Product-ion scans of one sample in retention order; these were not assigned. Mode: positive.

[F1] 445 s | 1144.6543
96.089   24, 146.943   24, 154.926   12, 179.076   12, 181.060   12, 241.790   12, 244.144   12, 300.092   12, 312.127   24, 354.186   12, 449.236   12, 473.779   12, 489.381   12, 506.443   12, 507.728   12, 510.906   12, 560.903   12, 561.020   12, 1015.239   24, 1015.485   24, 1016.013   24, 1144.667   100

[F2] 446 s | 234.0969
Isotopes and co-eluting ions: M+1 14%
56.051   6, 58.066   2, 78.036   3, 80.051   7, 83.041   5, 84.046   16, 111.048   2, 123.059   100

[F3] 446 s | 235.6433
42.032   3, 44.052   4, 56.051   3, 70.067   100, 72.082   81, 84.082   61, 98.064   4, 123.058   12, 129.106   23, 130.050   3

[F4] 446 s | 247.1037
56.051   2, 84.044   4, 119.036   5, 136.064   100, 148.066   8, 190.078   3

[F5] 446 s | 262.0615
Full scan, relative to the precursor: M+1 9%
44.053   3, 60.082   6, 71.074   4, 86.099   60, 136.065   4, 142.034   3, 158.954   6, 166.964   4, 184.971   100, 202.989   7, 244.048   4

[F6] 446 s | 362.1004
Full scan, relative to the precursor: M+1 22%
97.037   4, 109.052   4, 119.087   4, 123.059   22, 129.104   4, 150.079   100, 184.079   4, 255.128   4, 296.108   4, 344.081   4, 362.100   4

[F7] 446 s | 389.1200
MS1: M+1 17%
122.079   41, 150.083   10, 152.057   100, 170.064   6, 266.031   4, 268.056   10, 389.121   4

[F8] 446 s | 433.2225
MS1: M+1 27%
64.915   25, 70.067   50, 84.047   50, 109.954   25, 113.073   50, 116.076   50, 129.066   25, 140.161   25, 146.942   25, 152.059   50, 158.096   75, 170.062   25, 175.126   100, 178.184   25, 190.096   25, 194.857   25, 220.059   25, 231.108   50, 250.040   25, 252.096   25, 304.171   75, 415.204   75

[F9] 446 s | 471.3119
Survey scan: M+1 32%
72.083   100, 84.080   8, 85.083   4, 175.122   4, 199.112   4, 208.064   6, 225.093   8, 227.118   4, 237.088   4, 238.093   4, 255.117   4, 256.086   4, 273.117   4, 325.230   4, 372.242   4, 374.167   6, 433.218   6, 453.215   4

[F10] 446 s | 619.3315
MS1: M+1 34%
70.062   2, 72.081   5, 129.114   2, 143.130   2, 209.061   2, 212.143   5, 221.874   2, 222.132   2, 239.163   2, 240.142   5, 255.106   2, 258.123   2, 270.291   2, 273.114   2, 274.116   2, 274.752   2, 385.233   7, 407.252   5, 514.278   7, 601.307   5, 602.327   5, 619.329   100

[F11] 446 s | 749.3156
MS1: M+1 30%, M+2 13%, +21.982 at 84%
138.058   19, 153.036   5, 166.079   5, 168.070   23, 169.892   5, 171.953   5, 174.044   5, 177.060   5, 180.099   14, 181.096   14, 186.083   14, 204.094   100, 222.103   9, 366.161   55, 386.066   14, 425.200   19, 528.213   64, 546.265   9, 569.245   9, 587.264   19, 619.332   33, 731.313   9

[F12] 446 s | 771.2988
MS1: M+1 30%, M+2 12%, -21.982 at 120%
70.068   4, 80.895   2, 86.099   2, 130.067   2, 131.016   2, 136.077   4, 204.086   7, 295.170   2, 296.916   2, 309.106   2, 341.191   2, 366.169   2, 386.061   2, 427.010   2, 443.872   2, 458.219   2, 477.187   2, 528.213   4, 550.197   4, 587.243   2, 589.626   2, 771.302   100

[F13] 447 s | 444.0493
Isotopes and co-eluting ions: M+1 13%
44.915   2, 69.037   2, 86.099   2, 97.037   4, 110.911   2, 120.071   2, 127.034   2, 135.032   4, 145.064   2, 152.064   100, 184.089   2, 196.121   2, 246.114   2, 264.125   4, 271.001   2, 288.000   2, 288.993   4, 316.173   2, 328.025   2, 343.235   2, 346.055   6, 347.154   2

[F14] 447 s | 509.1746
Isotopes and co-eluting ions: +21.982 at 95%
133.108   16, 136.066   16, 137.059   16, 152.061   78, 156.073   31, 173.105   16, 174.079   100, 179.056   16, 184.080   16, 189.045   16, 203.771   16, 206.063   16, 216.019   16, 233.059   31, 245.066   16, 265.021   16, 291.068   16, 308.106   47, 310.350   16, 316.093   16, 344.100   62, 434.150   31

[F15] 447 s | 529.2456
91.038   20, 97.034   20, 129.068   20, 141.105   40, 142.085   20, 173.890   20, 174.077   20, 184.078   20, 187.114   100, 204.102   20, 205.126   80, 215.121   20, 218.935   20, 270.146   20, 283.096   20, 304.155   20, 344.027   20, 355.950   20, 367.189   20, 372.907   20, 382.024   20, 385.959   20

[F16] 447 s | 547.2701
70.073   25, 84.053   25, 91.001   25, 112.055   25, 115.036   25, 116.033   25, 141.105   25, 160.922   50, 175.119   25, 182.174   25, 184.082   100, 192.844   25, 196.076   25, 205.136   50, 214.131   25, 218.154   25, 226.160   25, 257.063   25, 268.036   25, 289.909   25, 290.060   25, 529.300   50

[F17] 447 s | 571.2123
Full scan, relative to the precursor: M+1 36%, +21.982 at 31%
81.998   3, 87.979   3, 97.027   5, 120.048   3, 184.082   3, 209.106   3, 217.070   3, 249.861   3, 259.099   5, 264.287   3, 295.103   100, 298.971   3, 304.991   3, 318.261   3, 355.083   3, 423.091   3, 430.048   3, 434.780   3, 456.231   3, 463.261   3, 509.088   3, 547.189   3

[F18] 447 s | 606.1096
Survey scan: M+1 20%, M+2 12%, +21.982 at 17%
135.033   3, 152.061   100, 248.089   3, 295.105   3, 364.075   3, 444.045   40, 544.097   3

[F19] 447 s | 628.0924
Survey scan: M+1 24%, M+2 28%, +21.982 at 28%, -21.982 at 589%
109.069   9, 148.072   9, 152.061   38, 171.081   9, 174.042   38, 177.042   19, 181.208   9, 200.935   19, 214.162   9, 248.102   9, 250.161   9, 270.076   9, 274.070   9, 287.047   9, 296.691   9, 296.965   52, 314.975   92, 336.099   9, 346.058   9, 444.054   47, 466.023   100, 508.020   19

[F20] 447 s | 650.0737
70.066   38, 130.930   19, 136.067   38, 147.993   19, 161.061   19, 167.828   19, 170.016   19, 189.045   19, 198.981   19, 218.023   19, 223.019   19, 226.073   19, 247.123   38, 299.241   19, 332.843   19, 336.104   19, 338.828   19, 346.053   19, 347.314   19, 488.030   76, 518.482   38, 588.099   100

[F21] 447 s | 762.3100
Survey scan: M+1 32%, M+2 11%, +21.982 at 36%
84.048   3, 106.050   8, 126.057   8, 186.083   8, 204.096   41, 231.106   3, 273.117   3, 274.105   6, 291.133   6, 292.115   6, 309.141   100, 366.161   5, 391.176   3, 453.195   3, 471.208   10, 657.275   3

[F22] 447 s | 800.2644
48.959   18, 181.161   9, 186.081   9, 197.983   9, 199.021   9, 204.092   9, 225.830   9, 231.233   9, 240.143   9, 267.144   9, 274.103   9, 308.380   9, 309.146   27, 313.358   9, 320.164   9, 336.409   9, 362.783   9, 363.040   9, 425.157   9, 509.155   27, 762.399   27, 800.258   100

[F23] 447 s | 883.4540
202.022   9, 253.974   9, 256.989   9, 265.985   9, 277.162   9, 284.173   9, 285.889   9, 339.662   9, 354.049   9, 378.193   9, 413.108   19, 427.880   9, 428.057   9, 459.054   9, 464.256   9, 465.208   9, 488.508   9, 489.951   9, 514.088   9, 800.254   19, 800.448   19, 883.462   100

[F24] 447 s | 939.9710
177.087   50, 190.928   50, 208.962   50, 274.110   50, 290.084   50, 364.080   100, 366.046   50, 383.723   50, 403.290   50, 412.186   50, 413.134   50, 439.896   50, 467.277   50, 477.280   50, 482.279   50, 491.993   50, 510.926   50, 521.803   50, 525.495   50, 546.118   50, 548.726   50, 883.462   100

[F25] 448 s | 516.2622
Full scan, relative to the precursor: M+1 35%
43.999   25, 136.064   50, 170.848   25, 175.127   25, 223.771   50, 223.977   25, 224.253   50, 224.754   25, 225.885   25, 226.107   50, 226.891   25, 227.082   25, 234.103   25, 290.125   25, 291.306   25, 310.945   25, 339.203   25, 345.859   25, 348.085   25, 401.229   99, 499.240   75, 516.267   100

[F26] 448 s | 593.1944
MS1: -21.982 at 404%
85.014   33, 85.901   33, 86.943   33, 120.083   33, 129.078   33, 148.038   33, 186.101   33, 224.076   33, 228.149   33, 235.255   33, 245.059   33, 250.145   33, 261.037   33, 276.248   33, 280.951   33, 287.035   67, 291.090   33, 299.314   33, 335.100   67, 516.267   67, 575.217   67, 593.189   100

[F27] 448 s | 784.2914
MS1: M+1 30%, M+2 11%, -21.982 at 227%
55.996   4, 93.072   4, 117.000   4, 184.076   4, 192.784   4, 256.764   4, 296.210   4, 314.327   4, 324.162   4, 332.177   4, 394.222   4, 425.016   4, 457.306   4, 491.660   4, 493.179   13, 495.191   4, 504.829   4, 521.735   4, 527.594   4, 546.076   9, 547.042   4, 784.293   100

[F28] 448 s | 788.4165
45.989   36, 92.896   18, 97.910   18, 104.918   18, 146.933   18, 165.025   18, 192.193   18, 206.240   18, 232.892   18, 234.858   18, 243.072   18, 272.976   18, 281.960   18, 319.071   18, 388.459   18, 430.961   18, 440.301   18, 468.223   18, 478.081   18, 783.966   36, 784.297   100, 784.446   36

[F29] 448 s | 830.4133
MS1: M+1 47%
51.062   7, 52.047   7, 182.083   7, 203.958   7, 267.756   7, 282.850   7, 314.965   7, 350.367   7, 351.256   7, 358.998   7, 373.447   7, 385.934   7, 405.053   7, 413.062   7, 455.232   13, 478.730   7, 533.180   13, 602.294   20, 683.355   13, 737.843   13, 755.539   13, 830.406   100

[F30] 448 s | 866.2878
156.104   33, 176.181   33, 191.000   33, 191.222   33, 204.087   33, 206.814   33, 224.228   33, 243.120   33, 253.735   33, 291.001   33, 292.110   33, 296.353   33, 309.138   67, 346.869   33, 360.933   33, 365.699   33, 379.668   33, 386.086   33, 390.098   33, 395.652   33, 641.400   67, 830.406   100

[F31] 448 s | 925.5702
182.140   20, 183.124   20, 212.149   20, 226.128   20, 233.222   20, 330.179   40, 371.115   20, 389.180   20, 394.236   20, 406.230   20, 417.229   20, 432.225   100, 468.749   40, 488.282   20, 514.592   20, 624.296   40, 634.029   20, 639.302   20, 776.402   40, 796.073   40, 839.441   40, 881.441   40

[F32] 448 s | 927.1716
44.051   100, 72.082   100, 177.062   50, 184.080   50, 198.118   50, 218.148   50, 246.138   50, 274.715   50, 277.122   50, 332.687   50, 409.895   50, 417.212   50, 432.179   50, 437.242   50, 444.729   50, 457.246   50, 478.675   50, 486.244   50, 490.225   50, 742.381   100, 853.740   100, 895.954   100

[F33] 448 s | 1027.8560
136.076   67, 185.067   33, 226.037   33, 236.025   33, 247.737   33, 274.208   33, 283.134   33, 296.764   33, 349.121   33, 354.181   33, 389.194   67, 394.222   67, 529.843   33, 532.778   33, 550.307   33, 664.150   67, 810.448   67, 881.454   100, 888.461   67, 889.445   67, 918.507   67, 927.212   67

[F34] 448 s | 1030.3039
136.082   100, 206.865   50, 226.132   50, 261.130   50, 270.021   50, 278.865   50, 281.253   50, 303.173   50, 376.100   50, 455.793   50, 457.234   50, 458.256   50, 513.155   50, 521.498   50, 540.487   50, 554.992   50, 585.325   100, 840.431   100, 882.460   100, 888.423   100, 944.042   100, 1026.529   100

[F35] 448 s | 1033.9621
214.901   50, 219.272   50, 261.267   50, 272.261   50, 314.793   50, 394.208   50, 408.891   50, 432.225   100, 438.342   50, 438.727   50, 439.310   50, 449.791   50, 498.072   50, 498.907   50, 509.047   50, 536.141   50, 536.912   50, 550.294   50, 723.193   100, 888.461   100, 899.449   100, 955.067   100

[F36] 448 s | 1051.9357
126.974   100, 182.094   50, 199.840   50, 222.860   50, 231.077   50, 325.099   50, 338.226   50, 349.730   50, 419.917   50, 479.702   50, 495.479   50, 496.399   50, 507.672   50, 533.206   50, 557.342   50, 622.882   100, 737.583   100, 966.450   100, 1028.435   100, 1034.135   100, 1036.980   100, 1051.931   100

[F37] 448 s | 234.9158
56.051   23, 57.053   12, 58.068   12, 60.983   12, 61.991   12, 70.068   23, 75.081   12, 77.102   12, 79.037   12, 80.049   12, 82.048   12, 83.040   12, 84.086   23, 85.036   12, 88.042   12, 102.052   23, 107.037   23, 123.061   100, 124.061   91, 136.934   23, 151.868   23, 156.078   23

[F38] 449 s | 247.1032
56.050   7, 84.047   3, 119.040   3, 136.066   100, 148.068   10, 174.083   3, 190.075   3, 202.084   3, 230.076   3

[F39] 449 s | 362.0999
50.022   2, 60.082   2, 62.920   2, 69.932   2, 75.033   2, 97.029   7, 123.058   34, 129.079   2, 130.057   2, 136.066   7, 140.948   2, 147.095   5, 150.085   100, 152.055   2, 154.036   2, 166.072   5, 168.072   2, 177.010   2, 195.077   2, 213.114   2, 214.998   2, 362.101   5

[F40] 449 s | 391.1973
62.993   6, 70.066   6, 71.086   6, 84.091   11, 110.010   6, 112.101   6, 122.079   6, 124.075   6, 128.910   6, 129.105   11, 130.092   11, 147.116   6, 149.028   100, 150.081   22, 152.064   11, 154.053   17, 167.034   11, 169.052   6, 217.090   11, 234.921   11, 262.142   11, 373.178   11

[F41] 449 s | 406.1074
46.069   25, 58.065   50, 63.011   25, 106.052   25, 108.089   25, 110.067   25, 125.005   25, 125.866   25, 130.053   25, 142.155   25, 147.119   25, 156.081   25, 167.043   50, 184.076   100, 186.826   25, 214.109   25, 215.056   25, 245.119   25, 249.071   25, 265.156   25, 281.988   25, 331.074   50

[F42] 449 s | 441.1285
70.069   30, 122.078   30, 130.055   45, 134.029   30, 138.027   15, 150.081   15, 151.087   15, 156.085   15, 158.093   15, 162.031   30, 179.056   88, 208.075   45, 215.899   30, 225.100   60, 245.055   30, 255.102   30, 273.124   60, 308.104   30, 312.076   30, 343.076   45, 361.086   100, 423.172   30

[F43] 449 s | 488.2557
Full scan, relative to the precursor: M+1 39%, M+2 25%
70.068   19, 72.082   38, 79.979   19, 95.032   19, 120.965   19, 127.872   19, 129.101   19, 134.037   19, 134.925   19, 136.064   19, 161.183   19, 162.017   19, 177.135   19, 183.126   19, 185.103   19, 199.096   19, 264.258   38, 276.164   38, 347.034   38, 373.225   94, 471.223   38, 488.257   100

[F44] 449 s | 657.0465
89.074   33, 93.054   33, 129.105   67, 133.113   33, 147.080   33, 157.849   33, 186.081   33, 198.078   33, 204.095   33, 205.928   33, 213.180   33, 215.095   33, 221.283   33, 233.113   33, 238.962   33, 245.757   33, 247.928   67, 248.898   33, 274.108   33, 276.056   33, 594.110   67, 595.121   100

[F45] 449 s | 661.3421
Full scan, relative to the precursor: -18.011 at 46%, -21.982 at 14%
123.056   15, 192.177   15, 222.135   15, 247.103   15, 252.208   15, 258.121   31, 266.880   15, 319.885   15, 324.147   15, 335.986   15, 343.881   15, 381.744   15, 404.168   15, 425.062   15, 428.046   15, 451.706   15, 480.885   15, 482.245   15, 521.148   15, 526.713   15, 644.293   31, 661.346   100

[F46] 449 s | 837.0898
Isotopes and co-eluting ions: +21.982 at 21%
72.084   16, 89.105   16, 128.159   16, 136.033   16, 168.098   16, 189.047   16, 217.144   16, 240.108   16, 241.807   16, 305.355   16, 326.919   16, 342.096   16, 348.079   100, 349.202   16, 371.847   16, 377.292   16, 398.716   16, 428.043   16, 434.865   16, 444.919   16, 652.154   32, 655.680   32

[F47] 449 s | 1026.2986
221.109   50, 244.046   50, 264.150   50, 320.121   100, 339.250   50, 347.801   50, 348.095   50, 391.173   50, 405.803   50, 431.218   50, 490.483   50, 493.272   50, 499.189   50, 517.209   50, 523.059   50, 528.208   50, 538.633   50, 538.914   50, 558.281   50, 579.827   50, 586.301   50, 839.433   100

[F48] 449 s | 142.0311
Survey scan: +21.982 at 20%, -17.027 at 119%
44.051   100, 72.105   2

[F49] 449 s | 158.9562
43.018   33, 44.048   33, 54.991   33, 66.887   33, 69.910   33, 70.066   100, 71.950   33, 75.877   29, 78.985   67, 80.973   33, 98.004   29, 98.986   67, 108.907   29, 110.147   29, 111.012   29, 113.145   29, 114.041   29, 115.058   29, 115.996   29, 116.895   29, 151.111   33, 154.974   33

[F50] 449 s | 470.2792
81.033   10, 84.083   97, 97.033   10, 128.075   10, 130.055   10, 162.031   10, 170.033   10, 179.054   10, 208.061   25, 209.139   10, 226.073   15, 227.059   10, 238.076   20, 243.048   10, 245.064   10, 256.086   25, 289.053   15, 291.071   15, 386.114   29, 416.124   15, 434.138   15, 470.277   100

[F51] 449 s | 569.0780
84.082   24, 136.067   24, 176.134   12, 177.040   12, 178.042   24, 183.194   12, 185.943   12, 206.061   37, 209.132   12, 211.247   12, 223.235   12, 231.064   12, 233.048   12, 234.062   12, 306.079   24, 348.082   24, 386.119   24, 422.111   37, 428.057   100, 470.290   37, 476.120   24, 551.158   24

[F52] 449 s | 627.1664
80.073   50, 99.993   50, 108.904   50, 124.108   50, 159.884   50, 177.034   100, 196.763   50, 202.090   50, 204.092   100, 228.737   50, 247.019   50, 251.022   50, 283.349   50, 300.080   50, 304.692   50, 305.048   50, 306.082   50, 308.383   50, 318.075   50, 333.071   50, 384.299   100, 428.037   100

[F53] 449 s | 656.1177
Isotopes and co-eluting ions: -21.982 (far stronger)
58.067   14, 96.991   29, 125.065   14, 140.895   14, 147.080   29, 184.053   14, 244.147   14, 267.811   14, 273.029   14, 278.049   14, 287.042   14, 331.288   14, 334.015   14, 335.036   14, 352.078   14, 352.395   14, 358.164   14, 365.760   14, 367.087   14, 449.868   14, 465.077   29, 594.106   100

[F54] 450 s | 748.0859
61.000   17, 72.899   17, 86.094   17, 109.846   17, 121.896   17, 159.065   17, 174.892   17, 180.097   17, 239.218   17, 247.103   34, 286.133   17, 294.949   17, 300.684   17, 300.960   17, 326.111   17, 352.118   17, 442.911   17, 456.546   17, 544.215   17, 588.099   51, 632.084   68, 650.089   100

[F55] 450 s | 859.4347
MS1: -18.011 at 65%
46.999   15, 60.922   15, 172.187   15, 181.800   15, 192.791   15, 195.014   15, 239.168   31, 241.930   15, 250.821   15, 256.302   15, 262.103   15, 297.132   15, 324.109   15, 337.314   15, 342.402   15, 348.074   15, 364.273   15, 428.409   15, 437.962   15, 439.180   15, 466.227   15, 859.428   100

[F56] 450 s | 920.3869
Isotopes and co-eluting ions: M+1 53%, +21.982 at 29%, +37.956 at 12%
207.241   5, 234.841   5, 248.140   20, 258.193   5, 259.025   5, 290.088   5, 299.740   5, 303.763   5, 308.119   10, 350.190   5, 362.992   5, 366.153   10, 374.162   5, 392.238   5, 400.767   5, 451.216   100, 484.342   10, 605.177   10, 613.291   10, 673.267   15, 859.433   10, 902.371   10

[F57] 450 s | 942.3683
46.048   33, 72.935   33, 86.100   67, 127.134   67, 137.914   33, 145.843   33, 151.069   33, 163.839   33, 234.791   33, 248.136   33, 259.093   33, 284.126   33, 287.221   33, 318.908   33, 329.898   67, 389.845   33, 432.161   33, 436.231   33, 451.222   100, 635.268   67, 920.369   67, 920.484   67

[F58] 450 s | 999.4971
184.910   15, 215.264   15, 219.757   15, 232.045   15, 249.930   15, 273.854   15, 335.005   29, 352.271   15, 362.160   15, 369.433   15, 384.255   15, 416.993   15, 434.235   15, 442.246   15, 466.788   15, 487.996   15, 491.264   15, 792.417   29, 904.517   29, 930.321   29, 942.345   29, 999.499   100

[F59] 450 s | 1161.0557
138.060   50, 192.904   50, 213.196   50, 230.208   50, 234.268   50, 301.238   50, 320.652   50, 323.343   50, 427.522   50, 458.816   50, 475.997   50, 494.847   50, 501.789   50, 517.784   50, 519.654   50, 524.004   50, 535.883   50, 582.574   50, 585.356   50, 585.685   50, 999.517   100, 1053.098   100

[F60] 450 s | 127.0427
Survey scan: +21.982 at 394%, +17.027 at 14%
43.030   86, 44.007   86, 45.037   100, 49.966   86, 51.057   86, 53.004   86, 57.921   86, 60.921   86, 61.941   86, 62.950   86, 67.000   86, 68.049   86, 69.070   100, 72.071   86, 73.971   86, 75.912   86, 79.976   86, 81.046   100, 81.890   86, 84.903   86, 85.080   100, 123.948   100

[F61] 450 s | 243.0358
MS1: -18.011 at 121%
43.019   40, 67.062   20, 69.071   20, 70.068   40, 72.033   20, 81.040   40, 84.084   40, 85.030   40, 86.096   40, 88.026   20, 88.912   20, 98.008   20, 98.986   100, 110.075   20, 112.028   20, 116.024   20, 121.069   20, 122.888   20, 123.064   20, 131.173   20, 135.085   20, 142.106   20

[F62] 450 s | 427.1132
97.030   20, 112.046   20, 122.030   30, 130.050   50, 136.062   30, 137.067   40, 145.067   20, 154.008   20, 177.042   56, 178.008   20, 179.054   20, 195.028   20, 231.049   100, 235.037   30, 243.057   20, 244.048   40, 256.092   20, 257.087   20, 298.065   59, 350.032   20, 368.038   20, 409.115   20

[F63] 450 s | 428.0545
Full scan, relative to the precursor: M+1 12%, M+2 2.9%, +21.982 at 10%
97.031   3, 136.065   100, 348.087   12

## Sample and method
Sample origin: Homo sapiens
Acquired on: ABI Sciex 6600 TripleTOF
Genotype: YEATS5 knockdown
Strain: MCF-7
Material: breast cancer cells
Sample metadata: chromatography: Reversed phase; ACQUITY UPLC BEH Amide (100 x 2.1mm,1.7um); sample source: MCF-7 cell
Project: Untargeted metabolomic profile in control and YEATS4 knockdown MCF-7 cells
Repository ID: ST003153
